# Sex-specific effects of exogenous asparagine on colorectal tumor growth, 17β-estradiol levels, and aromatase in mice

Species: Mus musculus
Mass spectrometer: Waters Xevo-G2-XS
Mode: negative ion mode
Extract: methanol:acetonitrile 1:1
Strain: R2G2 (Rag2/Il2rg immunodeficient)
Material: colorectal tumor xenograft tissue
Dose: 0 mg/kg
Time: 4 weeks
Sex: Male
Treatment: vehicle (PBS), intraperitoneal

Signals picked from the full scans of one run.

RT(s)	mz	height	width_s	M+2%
158	441.224	9.0e2	2	-
159	852.667	2.4e3	17	-
159	851.198	1.5e3	3	56
159	443.082	1.4e3	3	-
159	715.160	1.3e3	2	-
159	288.039	1.1e3	6	-
159	579.121	3.0e3	3	31
159	307.045	2.7e3	3	34
159	133.013	1.8e3	5	-
159	255.232	1.3e3	4	-
159	776.554	1.1e3	4	-
160	351.060	2.2e3	6	-
160	167.019	1.3e3	13	-
160	258.053	1.1e3	4	-
160	890.549	1.3e3	5	-
160	438.100	1.1e3	3	-
161	261.131	4.7e3	5	-
161	385.220	1.2e3	2	-
161	326.109	1.6e3	7	-
161	853.667	1.2e3	13	-
161	266.088	4.5e3	7	-
161	821.627	2.7e3	4	-
161	152.127	2.6e3	4	-
162	224.102	1.6e3	2	-
162	419.098	1.5e3	8	-
162	168.012	1.1e3	18	-
162	699.508	1.1e3	5	-
162	312.093	3.4e3	6	-
162	89.023	1.4e3	6	-
162	746.566	1.0e3	3	-
163	592.360	2.3e3	4	-
164	248.971	4.0e3	8	-
164	1187.748	7.5e3	5	35
164	1159.715	4.2e3	5	-
164	592.864	1.6e3	3	-
164	876.665	1.1e3	1	-
164	1193.354	1.1e3	9	-
164	488.347	1.0e3	4	-
164	979.017	1.0e3	8	-
164	309.279	1.0e3	3	-
164	248.974	3.9e3	6	-
164	579.353	1.2e3	5	-
164	877.690	9.8e2	12	-
165	593.369	2.4e3	5	-
165	640.331	1.0e3	9	-
165	996.014	9.9e2	11	-
165	973.506	9.3e2	3	-
165	1192.691	9.2e2	9	-
165	965.011	8.9e2	2	-
165	800.668	2.2e3	19	-
165	1133.702	1.8e3	4	-
165	977.349	1.5e3	9	-
165	948.005	1.3e3	6	-
165	580.357	1.2e3	3	-
165	623.993	1.0e3	3	-
165	660.654	1.0e3	2	-
165	983.014	9.7e2	11	-
165	1000.007	9.7e2	6	-
165	1161.728	3.5e3	5	-
165	925.676	1.5e3	9	-
165	908.675	1.3e3	8	-
165	983.334	1.3e3	5	-
165	621.996	1.0e3	4	-
165	328.482	9.3e2	9	-
165	1017.682	9.2e2	6	-
166	462.332	5.3e3	4	35
166	283.263	4.3e3	5	-
166	500.311	2.9e3	4	-
166	694.661	2.7e3	4	-
166	1051.344	1.5e3	2	-
166	873.667	1.3e3	5	-
166	1014.677	1.3e3	3	-
166	515.993	1.2e3	7	-
166	980.349	9.8e2	10	-
166	924.344	9.8e2	8	-
166	834.676	9.7e2	9	-
166	983.680	9.0e2	11	-
166	498.315	4.0e3	5	-
166	875.336	2.2e3	10	-
166	1015.345	1.5e3	10	-
166	1194.023	1.4e3	6	-
166	873.007	1.2e3	9	-
166	981.676	1.2e3	10	-
166	1135.713	1.2e3	5	-
166	499.309	1.1e3	6	-
166	836.000	2.1e3	4	-
166	927.669	1.4e3	7	-
166	1194.686	1.3e3	9	-
166	928.338	1.3e3	9	-
166	1019.018	1.1e3	7	-
166	962.345	1.1e3	9	-
166	1196.018	1.0e3	6	-
166	1013.354	9.7e2	5	-
166	979.008	9.5e2	6	-
166	892.004	9.1e2	8	-
167	281.247	4.7e3	4	-
167	460.319	4.3e3	4	-
167	1050.019	2.3e3	5	-
167	981.011	1.4e3	9	-
167	1033.013	1.1e3	9	-
167	982.346	1.0e3	11	-
167	1192.023	9.6e2	9	-
167	382.486	9.3e2	5	-
167	1026.019	9.2e2	5	-
167	978.681	2.7e3	9	-
167	178.062	2.2e3	7	-
167	729.999	1.8e3	9	-
167	1016.012	1.6e3	10	-
167	908.010	1.4e3	9	-
167	963.012	1.3e3	7	-
167	963.677	1.2e3	9	-
167	1195.361	1.1e3	8	-
167	1091.768	1.0e3	7	-
167	972.511	9.9e2	2	-
167	497.299	9.3e2	3	-
167	838.498	9.3e2	7	-
167	980.677	3.0e3	9	-
167	874.005	2.9e3	9	-
167	840.000	2.0e3	9	-
167	1051.353	1.8e3	6	-
167	925.010	1.4e3	10	-
167	1014.012	1.3e3	8	-
167	766.670	1.3e3	9	-
167	1018.012	1.1e3	9	-
167	497.659	1.1e3	8	-
167	1077.016	1.1e3	8	-
167	675.666	1.1e3	5	-
167	622.663	1.0e3	8	-
167	1033.681	1.0e3	7	-
167	1012.018	9.8e2	4	-
167	976.685	9.6e2	8	-
167	1052.508	9.5e2	3	-
167	874.672	3.0e3	9	-
167	193.978	1.5e3	10	-
167	999.012	1.4e3	10	-
167	942.681	1.3e3	10	-
167	678.994	1.2e3	10	-
167	785.662	1.1e3	9	-
167	1117.776	1.0e3	3	-
167	1158.018	1.0e3	9	80
167	728.007	9.6e2	6	-
167	1034.348	9.5e2	6	-
167	765.336	9.4e2	7	-
168	980.012	3.4e3	9	-
168	982.009	2.3e3	10	-
168	693.333	2.1e3	9	-
168	944.676	1.9e3	10	-
168	659.329	1.8e3	9	-
168	873.683	1.7e3	2	-
168	279.232	1.7e3	3	-
168	767.581	1.4e3	4	-
168	997.013	1.4e3	10	-
168	661.332	1.3e3	5	-
168	783.669	1.2e3	8	-
168	1011.759	1.1e3	6	-
168	929.005	1.1e3	9	-
168	907.344	1.1e3	9	-
168	964.681	1.0e3	8	-
168	729.335	1.0e3	9	-
168	201.077	9.9e2	2	-
168	1049.017	9.9e2	10	-
168	906.685	9.9e2	3	-
168	730.995	9.8e2	3	-
168	870.011	9.5e2	10	-
168	795.635	5.9e3	4	-
168	202.106	3.9e3	3	-
168	978.015	2.1e3	10	-
168	697.328	1.8e3	9	-
168	926.343	1.6e3	10	-
168	355.981	1.5e3	10	-
168	676.333	1.4e3	8	-
168	458.302	1.3e3	3	-
168	767.568	1.3e3	3	-
168	910.008	1.2e3	9	-
168	984.006	1.2e3	7	-
168	605.661	1.1e3	9	-
168	1076.515	1.0e3	4	-
168	1184.532	1.0e3	2	-
168	961.014	9.6e2	8	-
168	675.001	9.5e2	8	-
168	1052.015	3.1e3	9	-
168	855.661	2.0e3	5	-
168	876.001	1.7e3	8	-
168	1051.023	1.6e3	3	-
168	783.002	1.5e3	7	-
168	876.674	1.4e3	7	-
168	660.666	1.2e3	6	-
168	481.319	1.2e3	8	-
168	1187.021	1.1e3	6	-
168	1009.762	1.0e3	5	-
168	961.677	9.9e2	9	-
168	767.331	9.8e2	7	-
168	1065.764	9.4e2	3	-
168	587.326	9.2e2	8	-
168	180.059	9.1e2	5	-
169	819.610	3.4e3	5	-
169	873.338	3.3e3	8	-
169	1105.019	2.0e3	8	-
169	871.684	2.0e3	6	-
169	498.322	1.9e3	4	-
